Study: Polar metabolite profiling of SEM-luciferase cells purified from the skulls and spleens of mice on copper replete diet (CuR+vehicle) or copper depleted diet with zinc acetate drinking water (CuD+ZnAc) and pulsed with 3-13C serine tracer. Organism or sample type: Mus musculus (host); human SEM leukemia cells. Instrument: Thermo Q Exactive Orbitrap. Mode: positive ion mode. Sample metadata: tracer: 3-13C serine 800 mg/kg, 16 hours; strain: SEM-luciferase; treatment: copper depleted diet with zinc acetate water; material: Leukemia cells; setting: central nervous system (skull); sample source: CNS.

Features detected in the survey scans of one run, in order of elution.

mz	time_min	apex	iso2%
89.079	0.35	9.6e4	-
302.184	0.35	9.3e4	-
651.437	0.35	8.8e4	-
126.054	0.35	7.4e4	-
375.302	0.37	1.0e5	-
336.296	0.37	9.4e4	-
214.088	0.37	8.8e4	-
74.079	0.37	7.2e4	-
374.343	0.39	9.9e4	-
275.223	0.39	9.7e4	-
448.207	0.39	8.6e4	-
159.076	0.39	7.8e4	-
278.111	0.41	1.0e5	-
647.352	0.41	8.7e4	-
521.163	0.41	8.1e4	-
163.097	0.43	1.1e5	-
675.643	0.43	1.1e5	-
128.106	0.43	9.4e4	-
152.034	0.43	9.4e4	-
334.317	0.43	8.5e4	-
311.257	0.43	8.4e4	-
123.116	0.47	8.0e4	-
137.096	0.48	1.1e5	-
360.294	0.48	1.1e5	-
517.322	0.48	7.8e4	-
782.536	0.48	7.6e4	-
213.097	0.50	1.0e5	-
137.107	0.50	8.2e4	-
95.060	0.50	7.7e4	-
421.313	0.52	1.4e5	-
164.143	0.52	1.3e5	-
170.153	0.52	9.7e4	-
168.157	0.52	7.6e4	-
313.273	0.54	1.4e5	-
332.266	0.54	1.0e5	-
299.150	0.54	9.9e4	-
256.169	0.54	9.5e4	-
156.076	0.54	8.3e4	-
452.369	0.56	1.3e5	-
250.886	0.56	1.0e5	-
